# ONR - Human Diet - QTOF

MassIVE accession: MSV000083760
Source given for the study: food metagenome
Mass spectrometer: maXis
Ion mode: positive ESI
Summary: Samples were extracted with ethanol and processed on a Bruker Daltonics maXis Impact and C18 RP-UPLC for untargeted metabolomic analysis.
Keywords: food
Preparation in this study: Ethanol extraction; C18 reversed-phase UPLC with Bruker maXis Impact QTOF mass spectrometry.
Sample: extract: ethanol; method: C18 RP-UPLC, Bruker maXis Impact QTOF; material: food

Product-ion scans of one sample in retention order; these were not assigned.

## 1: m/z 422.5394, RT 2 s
**s, above 30% of base peak** 131.0004
**m, 5-30%** 112.9894,149.0143

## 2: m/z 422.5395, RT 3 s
**s, above 30% of base peak** 131.0019,149.0118
**m, 5-30%** 100.9910,133.0063,167.0234

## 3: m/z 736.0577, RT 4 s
**s, above 30% of base peak** 644.0096
**m, 5-30%** 115.0367,131.0020,149.0130,377.0190,622.0313,623.0348,645.0190

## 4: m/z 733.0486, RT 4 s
**s, above 30% of base peak** 622.0301,644.0095
**m, 5-30%** 115.0360,131.0005,149.0125,623.0325,645.0107

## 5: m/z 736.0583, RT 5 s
**s, above 30% of base peak** 644.0101
**m, 5-30%** 115.0359,131.0022,602.0223,622.0335,645.0146

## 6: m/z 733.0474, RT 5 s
**s, above 30% of base peak** 644.0081
**m, 5-30%** 115.0369,131.0012,149.0124,377.0175,602.0234,622.0261,623.0457,645.0106

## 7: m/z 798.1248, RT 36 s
**s, above 30% of base peak** 160.0759
**m, 5-30%** 161.0785,177.1023,622.0326

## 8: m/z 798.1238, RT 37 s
**s, above 30% of base peak** 160.0759
**m, 5-30%** 161.0798,177.1029,622.0315

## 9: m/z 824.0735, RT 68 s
**s, above 30% of base peak** 203.0522,644.0078
**m, 5-30%** 204.0547,205.0679,645.0127

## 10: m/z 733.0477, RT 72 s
**s, above 30% of base peak** 622.0276,644.0099
**m, 5-30%** 115.0359,131.0022,149.0119,167.0252,377.0158,623.0373,645.0233

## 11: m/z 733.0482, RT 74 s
**s, above 30% of base peak** 622.0278,644.0099
**m, 5-30%** 115.0378,131.0033,377.0090,624.0361,643.9591

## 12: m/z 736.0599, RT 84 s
**s, above 30% of base peak** 622.0299,644.0084
**m, 5-30%** 115.0364,131.0007,623.0388,645.0128

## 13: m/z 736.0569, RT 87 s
**s, above 30% of base peak** 644.0102
**m, 5-30%** 131.0028,149.0126,377.0203,622.0311,645.0098
**w, below 5%** 623.0271

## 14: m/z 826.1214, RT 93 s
**s, above 30% of base peak** 188.0700,622.0293
**m, 5-30%** 189.0739,203.0525,205.0973,623.0311,644.0117
**w, below 5%** 146.0598

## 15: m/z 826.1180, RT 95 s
**s, above 30% of base peak** 188.0705,622.0287
**m, 5-30%** 203.0536,205.0980,623.0339,644.0114

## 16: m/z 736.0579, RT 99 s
**s, above 30% of base peak** 622.0333,644.0117
**m, 5-30%** 115.0367,131.0011,377.0175,623.0308,645.0171,646.0147
**w, below 5%** 602.0143

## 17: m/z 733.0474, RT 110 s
**s, above 30% of base peak** 644.0091
**m, 5-30%** 115.0370,131.0009,377.0140,622.0287,623.0415,645.0123
**w, below 5%** 149.0113

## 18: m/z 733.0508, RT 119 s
**s, above 30% of base peak** 644.0117
**m, 5-30%** 115.0367,131.0015,377.0175,602.0241,622.0256,623.0324
**w, below 5%** 149.0100,644.9948

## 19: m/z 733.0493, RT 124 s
**s, above 30% of base peak** 131.0013,622.0328,644.0112
**m, 5-30%** 115.0371,149.0101,377.0151,623.0369,645.0098
**w, below 5%** 135.0074

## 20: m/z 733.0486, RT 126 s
**s, above 30% of base peak** 622.0308,644.0102
**m, 5-30%** 115.0361,131.0019,149.0090,377.0160,623.0386,645.0073

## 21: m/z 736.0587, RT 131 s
**s, above 30% of base peak** 644.0085
**m, 5-30%** 115.0366,131.0012,377.0199,622.0271,623.0312,645.0112
**w, below 5%** 149.0133

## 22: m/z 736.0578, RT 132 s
**s, above 30% of base peak** 644.0106
**m, 5-30%** 115.0352,131.0027,377.0181,622.0301,645.0089
**w, below 5%** 149.0117

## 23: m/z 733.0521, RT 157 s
**s, above 30% of base peak** 622.0287,644.0084
**m, 5-30%** 115.0378,131.0025,377.0154,645.0076
**w, below 5%** 149.0139,223.0456

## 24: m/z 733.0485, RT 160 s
**s, above 30% of base peak** 622.0250,644.0105
**m, 5-30%** 115.0369,131.0018,149.0126,377.0163,602.0291,623.0281,645.0060

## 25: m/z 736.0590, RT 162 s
**s, above 30% of base peak** 644.0118
**m, 5-30%** 115.0371,131.0015,622.0338,645.0200
**w, below 5%** 149.0123,623.0302

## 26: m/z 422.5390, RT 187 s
**s, above 30% of base peak** 112.9910,131.0027,149.0115
**m, 5-30%** 84.0794,102.0547,132.0053,139.0574,173.0413,413.9776

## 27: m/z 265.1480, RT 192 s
**s, above 30% of base peak** 145.0284,177.0547
**m, 5-30%** 72.0820,117.0336,120.0804,123.0441,131.0016,146.0316,149.0594,178.0587

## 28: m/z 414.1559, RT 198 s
**s, above 30% of base peak** 275.1254,414.1552
**m, 5-30%** 147.0797,235.1325,276.1288,280.1906,355.0835
**w, below 5%** 149.0972

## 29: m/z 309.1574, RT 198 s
**s, above 30% of base peak** 181.0500,225.0757,275.0912
**m, 5-30%** 129.0255,151.0394,173.0525,231.0660,251.0927,260.0671,276.0938

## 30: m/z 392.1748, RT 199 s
**s, above 30% of base peak** 161.0595,232.0712,253.1433,312.2166
**m, 5-30%** 133.0645,191.1069,233.0795,235.1352,254.1481,313.2193

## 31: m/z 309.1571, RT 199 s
**s, above 30% of base peak** 129.0261,181.0497,225.0764,275.0912
**m, 5-30%** 151.0390,173.0533,226.0778,231.0652,260.0679,276.0929

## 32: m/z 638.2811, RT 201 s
**s, above 30% of base peak** 221.0807
**m, 5-30%** 222.0842,579.2073,638.2816
**w, below 5%** 580.2086

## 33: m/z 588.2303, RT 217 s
**s, above 30% of base peak** 202.1091,220.1193,588.2303
**m, 5-30%** 160.0612,203.1123,207.0659,221.1221
**w, below 5%** 382.1712

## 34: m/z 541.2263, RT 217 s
**s, above 30% of base peak** 541.2256
**m, 5-30%** 497.1620
**w, below 5%** 149.0085,166.0603,182.1162,191.0737,229.1183,455.1475,498.1594,499.1699

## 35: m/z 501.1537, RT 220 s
**s, above 30% of base peak** 133.0436,175.0400,207.0657
**m, 5-30%** 134.0465,147.0434,208.0687,221.0807,295.0981,351.1065,501.1500

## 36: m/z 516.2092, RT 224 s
**s, above 30% of base peak** 148.0619,220.1196,516.2090
**m, 5-30%** 135.0444,160.0626,202.1091,203.1104,221.1218
**w, below 5%** 149.0651

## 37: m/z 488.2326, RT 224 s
**s, above 30% of base peak** 265.0862,429.1533,486.1980
**m, 5-30%** 148.0612,220.1205,229.2014,251.0730,414.1284,430.1631,464.2530

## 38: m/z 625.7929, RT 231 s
**s, above 30% of base peak** 622.0283,623.0305
**m, 5-30%** 535.7584,540.0059,541.0087,624.0345
**w, below 5%** 477.9912

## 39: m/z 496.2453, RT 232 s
**s, above 30% of base peak** 408.1462,496.2446
**m, 5-30%** 149.0613,161.0593,175.0390,289.0553,325.1114,351.0875,409.1494,410.2292

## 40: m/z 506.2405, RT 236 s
**s, above 30% of base peak** 251.0912
**m, 5-30%** 207.0617,230.1420,252.0943,263.1743,422.2586,506.2384
**w, below 5%** 129.1026,136.0721

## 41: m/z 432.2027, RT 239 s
**s, above 30% of base peak** 343.1171,355.1173
**m, 5-30%** 119.0482,173.1320,201.1194,291.0697,340.0962,348.1265,356.1250,373.1276

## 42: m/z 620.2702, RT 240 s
**s, above 30% of base peak** 381.1338,477.9891,540.0060,558.0164,561.1975
**m, 5-30%** 382.1374,393.9707,455.9884,475.9950,562.1988

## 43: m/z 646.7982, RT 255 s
**s, above 30% of base peak** 457.2061,526.7553,535.7622,536.2631,616.7860,617.2874,646.7964
**m, 5-30%** 457.7106,527.2557,536.7615

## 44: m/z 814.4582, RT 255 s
**s, above 30% of base peak** 754.4358,755.4409,814.4589
**m, 5-30%** 435.2781,545.3520,574.3752,575.3760,592.3842,634.3991,756.4486

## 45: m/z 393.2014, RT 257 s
**s, above 30% of base peak** 251.0908
**m, 5-30%** 86.0963,175.0393,207.0668,252.0949
**w, below 5%** 236.0719

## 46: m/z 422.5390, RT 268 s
**s, above 30% of base peak** 131.0023,149.0126
**m, 5-30%** 98.9751,112.9915,132.0504,167.0222,243.1419,310.9319

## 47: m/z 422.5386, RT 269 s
**s, above 30% of base peak** 131.0006,149.0119
**m, 5-30%** 86.9743,112.9906,116.9850,120.0830,144.0820,147.0445,167.0226,258.0977

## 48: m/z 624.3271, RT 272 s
**s, above 30% of base peak** 622.0287
**m, 5-30%** 540.0065

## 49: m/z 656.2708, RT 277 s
**s, above 30% of base peak** 195.0653
**m, 5-30%** 147.0438,151.0379,179.0719,196.0688,207.0659,597.1951,656.2687
**w, below 5%** 403.1365

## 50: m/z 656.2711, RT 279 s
**s, above 30% of base peak** 195.0653,207.0649
**m, 5-30%** 147.0443,151.0389,179.0699,196.0683,597.1963,656.2721
**w, below 5%** 175.0386,403.1414

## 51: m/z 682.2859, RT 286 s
**s, above 30% of base peak** 207.0655,221.0811
**m, 5-30%** 147.0441,179.0706,222.0844,623.2121,624.2157,682.2851
**w, below 5%** 177.0546,403.1387

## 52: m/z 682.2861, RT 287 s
**s, above 30% of base peak** 207.0654,221.0813
**m, 5-30%** 147.0441,179.0704,222.0844,623.2123,682.2855
**w, below 5%** 177.0549,208.0694

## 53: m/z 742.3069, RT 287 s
**s, above 30% of base peak** 251.0913
**m, 5-30%** 177.0551,207.0650,209.0814,252.0939,742.3058
**w, below 5%** 433.1485

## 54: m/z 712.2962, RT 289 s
**s, above 30% of base peak** 251.0916
**m, 5-30%** 147.0439,179.0706,207.0657,252.0949,712.2950
**w, below 5%** 403.1381,653.2237

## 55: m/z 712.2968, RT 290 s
**s, above 30% of base peak** 251.0916
**m, 5-30%** 147.0442,179.0705,207.0657,252.0956,712.2963

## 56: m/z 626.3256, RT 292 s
**s, above 30% of base peak** 623.0312,624.0334
**m, 5-30%** 541.0093,622.0287
**w, below 5%** 540.0046

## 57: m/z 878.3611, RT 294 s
**s, above 30% of base peak** 221.0813,878.3550
**m, 5-30%** 147.0441,179.0712,207.0651,222.0872,599.2149,644.0078,819.2847,820.2866

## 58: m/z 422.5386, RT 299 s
**s, above 30% of base peak** 131.0025
**m, 5-30%** 98.9762,112.9913,114.0657,139.1138,149.0118,188.0740,377.0180,393.9745

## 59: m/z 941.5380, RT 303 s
**s, above 30% of base peak** 136.0754,181.0973,292.1305,421.1729,441.3107,941.5348
**m, 5-30%** 211.1446,231.1691,275.1030,730.3777

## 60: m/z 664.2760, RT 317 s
**s, above 30% of base peak** 221.0806,381.1346,605.2020,622.0286
**m, 5-30%** 148.0532,220.0735,279.1459,382.1352,606.2063,664.2740

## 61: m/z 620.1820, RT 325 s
**s, above 30% of base peak** 477.9888,540.0062
**m, 5-30%** 331.9542,393.9709,413.9774,415.9719,455.9881,475.9936,541.0092,558.0160

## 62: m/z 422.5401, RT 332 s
**s, above 30% of base peak** 131.0021,149.0134
**m, 5-30%** 112.9883,132.0106,331.9544

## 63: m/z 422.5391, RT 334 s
**s, above 30% of base peak** 131.0015,149.0112
**m, 5-30%** 98.9756,112.9903,132.0044,278.9960,393.9595

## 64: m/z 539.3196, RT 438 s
**s, above 30% of base peak** 539.3184
**m, 5-30%** 501.2057
**w, below 5%** 95.0854,164.9312,198.9706,461.2084,537.3041

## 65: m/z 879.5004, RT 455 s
**s, above 30% of base peak** 283.0198,879.4979
**m, 5-30%** 284.0218,286.9910,575.5010,576.5049,577.5190,578.5166,597.4857,601.5200

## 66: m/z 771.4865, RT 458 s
**s, above 30% of base peak** 771.4891
**m, 5-30%** 184.0747,196.0750

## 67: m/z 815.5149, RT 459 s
**s, above 30% of base peak** 815.5164
**m, 5-30%** 184.0735
**w, below 5%** 221.1433,491.3600,507.2464

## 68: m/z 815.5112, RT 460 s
**s, above 30% of base peak** 815.5121
**m, 5-30%** 184.0749

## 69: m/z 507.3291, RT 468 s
**s, above 30% of base peak** 507.3281
**m, 5-30%** 502.3209
**w, below 5%** 165.0519

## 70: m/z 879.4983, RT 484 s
**s, above 30% of base peak** 283.0198,286.9917,575.4973,577.5208,879.4943
**m, 5-30%** 220.0389,284.0201,578.5214,597.4863,601.5215

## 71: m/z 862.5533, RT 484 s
**s, above 30% of base peak** 601.5209,602.5212
**m, 5-30%** 146.9813,265.2571,283.0221,284.0246,598.4936,603.5206,806.5656,807.5667

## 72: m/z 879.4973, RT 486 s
**s, above 30% of base peak** 283.0183,286.9930,575.5032,577.5174,879.4971
**m, 5-30%** 184.0735,576.4985,578.5204,597.4957,601.5142

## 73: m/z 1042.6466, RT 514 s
**s, above 30% of base peak** 220.0364,575.5018,576.5100,577.5195,578.5235
**m, 5-30%** 466.1320,796.5473,797.5560,806.5646,1042.6340

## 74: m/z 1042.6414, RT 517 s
**s, above 30% of base peak** 575.5036,576.5079,577.5182
**m, 5-30%** 152.0705,220.0350,466.1325,578.5240,794.5306,795.5320,796.5479

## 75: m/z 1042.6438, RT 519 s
**s, above 30% of base peak** 575.5033,576.5032,577.5195,578.5201
**m, 5-30%** 152.0694,220.0356,466.1345,579.5221,794.5375,796.5450

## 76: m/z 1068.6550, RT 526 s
**s, above 30% of base peak** 601.5206,603.5320,604.5400
**m, 5-30%** 220.0358,488.1156,602.5213,605.5416,806.5706,820.5479,822.5677

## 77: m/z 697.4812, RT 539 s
**s, above 30% of base peak** 184.0740,599.5042,600.5071
**m, 5-30%** 95.0866,109.1025,245.2271,263.2379,337.2724,597.4838,601.5153

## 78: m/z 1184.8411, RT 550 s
**s, above 30% of base peak** 184.0736,782.5675,804.5502,805.5541
**m, 5-30%** 146.9810,621.4810,745.4771,746.4818,783.5726,806.5603

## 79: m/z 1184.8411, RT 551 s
**s, above 30% of base peak** 184.0737,782.5685,804.5502,805.5532
**m, 5-30%** 146.9823,621.4850,745.4767,746.4786,783.5729,806.5572

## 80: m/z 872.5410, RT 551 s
**s, above 30% of base peak** 146.9823,621.4886,745.4743,804.5521,805.5549
**m, 5-30%** 502.3220,599.5057,622.4842,746.4858,806.5638

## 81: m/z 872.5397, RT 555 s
**s, above 30% of base peak** 621.4866,745.4785,804.5496,805.5580
**m, 5-30%** 146.9830,184.0742,502.3347,622.4927,746.4823,806.5645

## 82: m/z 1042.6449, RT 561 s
**s, above 30% of base peak** 577.5198,578.5222
**m, 5-30%** 184.0732,220.0354,466.1301,575.5109,576.5037,796.5575,804.5557,805.5611

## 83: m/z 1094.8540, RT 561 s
**s, above 30% of base peak** 496.3590,497.3612,1094.8582
**m, 5-30%** 146.9816,627.5334,628.5317,745.4724,804.5485,805.5547,806.5640

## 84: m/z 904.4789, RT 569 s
**s, above 30% of base peak** 305.9811,603.5358,604.5366,904.4799
**m, 5-30%** 188.0932,220.0363,286.9913,303.9859,306.9817,601.5109

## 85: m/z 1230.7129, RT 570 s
**s, above 30% of base peak** 184.0720,603.5349,604.5407,804.5547
**m, 5-30%** 220.0374,621.4843,805.5518,806.5560,822.5642,823.5682

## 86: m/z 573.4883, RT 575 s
**s, above 30% of base peak** 571.4214
**m, 5-30%** 107.0846,123.1184,239.2370,502.3253,573.4888

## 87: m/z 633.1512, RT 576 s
**s, above 30% of base peak** 633.1501
**m, 5-30%** 357.0659
**w, below 5%** 73.0469,184.0735,223.0636,281.0513,301.0582,355.0709,356.0687,361.0266

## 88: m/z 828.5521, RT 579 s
**s, above 30% of base peak** 146.9814,184.0729,573.4896,645.4850,646.4897,769.4773,770.4836,828.5474
**m, 5-30%** 574.4926,623.5061

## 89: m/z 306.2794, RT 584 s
**s, above 30% of base peak** 306.2776
**m, 5-30%** 98.0625,236.2011
**w, below 5%** 81.0699,154.1245

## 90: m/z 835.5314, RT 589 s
**s, above 30% of base peak** 184.0733,573.4886,575.5033,576.5060
**m, 5-30%** 185.0764,239.2380,313.2743,574.4903,577.5116,832.5947

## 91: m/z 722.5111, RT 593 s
**s, above 30% of base peak** 306.2801,599.5037,621.4853,622.4883,719.4633
**m, 5-30%** 120.9660,307.2845,578.5168,600.5054,623.4957

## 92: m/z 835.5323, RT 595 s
**s, above 30% of base peak** 184.0732,575.5034,576.5082
**m, 5-30%** 95.0857,263.2376,313.2755,573.4868,574.4932,577.5139
**w, below 5%** 239.2371

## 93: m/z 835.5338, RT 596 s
**s, above 30% of base peak** 184.0735,575.5033,576.5066
**m, 5-30%** 239.2370,263.2365,573.4879,574.4917,577.5145
**w, below 5%** 95.0866,313.2731

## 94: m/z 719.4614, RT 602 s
**s, above 30% of base peak** 184.0736,306.2800,575.5026,576.5091,599.5027,621.4852
**m, 5-30%** 307.2814,577.5165,622.4886,719.4612

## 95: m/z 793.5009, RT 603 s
**s, above 30% of base peak** 184.0736,457.2343,651.5341,793.4973
**m, 5-30%** 195.0028,337.2743,439.2204,458.2365,652.5388,653.5467

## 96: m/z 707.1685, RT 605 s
**s, above 30% of base peak** 184.0737,707.1689
**m, 5-30%** 185.0763,357.0682

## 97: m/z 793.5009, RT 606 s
**s, above 30% of base peak** 184.0733,457.2326,458.2390,651.5357,652.5373,793.4969
**m, 5-30%** 337.2775,338.2766,439.2200,653.5455

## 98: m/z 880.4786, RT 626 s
**s, above 30% of base peak** 305.9819,880.4796
**m, 5-30%** 257.9572,283.0210,286.9927,303.9881,306.9816,307.9811
**w, below 5%** 575.4971

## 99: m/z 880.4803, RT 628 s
**s, above 30% of base peak** 305.9818,880.4780
**m, 5-30%** 283.0147,286.9904,303.9885,306.9810
**w, below 5%** 217.1069,575.4943,878.4913

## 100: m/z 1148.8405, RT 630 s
**s, above 30% of base peak** 184.0742,758.5688,780.5539
**m, 5-30%** 146.9830,185.0755,597.4870,721.4756,759.5710,781.5527,782.5593

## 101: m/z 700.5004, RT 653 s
**s, above 30% of base peak** 599.5009,601.5179,602.5215
**m, 5-30%** 109.1012,155.0094,263.2360,339.2895,577.5099,600.5076,698.4852

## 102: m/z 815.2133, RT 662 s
**s, above 30% of base peak** 239.0939,299.0620,355.0695
**m, 5-30%** 149.0455,184.0725,221.0847,281.0502,285.0093,356.0710,359.0293

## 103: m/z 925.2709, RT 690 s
**s, above 30% of base peak** 355.0704,356.0726,371.1010,429.0877
**m, 5-30%** 223.0628,299.0627,341.0202,357.0692,359.0288,430.0909

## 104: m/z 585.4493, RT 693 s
**s, above 30% of base peak** 585.4478
**m, 5-30%** 529.3868
**w, below 5%** 558.0149,582.2936,583.2705,583.4908

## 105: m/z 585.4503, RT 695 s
**s, above 30% of base peak** 585.4489
**m, 5-30%** 237.1106
**w, below 5%** 281.1347,528.3710,529.3883

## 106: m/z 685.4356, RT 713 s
**s, above 30% of base peak** 685.4360

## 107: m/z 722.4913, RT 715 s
**s, above 30% of base peak** 685.4358
**m, 5-30%** 495.2660,551.3305,607.3894,663.4501,686.4396

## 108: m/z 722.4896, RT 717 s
**s, above 30% of base peak** 685.4357
**m, 5-30%** 495.2631,551.3273,607.3889,608.3938,623.5001,663.4583,686.4376

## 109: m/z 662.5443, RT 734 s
**s, above 30% of base peak** 439.3781,461.3600,495.2683,662.5453
**m, 5-30%** 109.1027,183.1736,439.2078,440.3854,462.3662,551.3240

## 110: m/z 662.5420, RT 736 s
**s, above 30% of base peak** 439.3757,461.3599,495.2661,551.3264,662.5380
**m, 5-30%** 183.1735,439.2003,440.3817,462.3611,496.2773

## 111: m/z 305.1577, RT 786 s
**s, above 30% of base peak** 305.1573
**m, 5-30%** 303.1398
**w, below 5%** 167.9937,303.3094

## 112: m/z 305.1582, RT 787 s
**s, above 30% of base peak** 305.1559
**m, 5-30%** 167.9945,303.1402
**w, below 5%** 302.3044,303.3131

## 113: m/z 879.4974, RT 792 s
**s, above 30% of base peak** 283.0190,286.9909,879.4985
**m, 5-30%** 287.9948,305.0001,601.5218,808.5878
**w, below 5%** 146.9822,603.5321,809.5870

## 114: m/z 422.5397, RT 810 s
**s, above 30% of base peak** 131.0016,149.0120
**m, 5-30%** 82.9802,167.0242,214.9189,230.9248,250.9459,340.8587,393.9646,415.9669

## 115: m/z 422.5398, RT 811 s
**s, above 30% of base peak** 131.0019,149.0118
**m, 5-30%** 84.9616,112.9915,132.0043,188.9220,268.9875,269.9384,377.0138,393.9704

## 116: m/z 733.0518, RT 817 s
**s, above 30% of base peak** 131.0033,622.0315,644.0074
**m, 5-30%** 115.0380,377.0164,603.0346,623.0328,645.0103

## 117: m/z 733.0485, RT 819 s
**s, above 30% of base peak** 131.0009,622.0293,644.0110
**m, 5-30%** 112.9915,115.0377,149.0144,377.0213,623.0323,624.0369,645.0152

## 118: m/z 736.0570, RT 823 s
**s, above 30% of base peak** 622.0303,644.0114
**m, 5-30%** 115.0387,131.0027,149.0125,377.0179,602.0241,623.0376,645.0159

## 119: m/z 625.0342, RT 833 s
**s, above 30% of base peak** 622.0283
**m, 5-30%** 540.0068,623.0319
**w, below 5%** 477.9886

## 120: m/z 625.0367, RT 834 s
**s, above 30% of base peak** 622.0289
**m, 5-30%** 540.0061,623.0320
**w, below 5%** 477.9889
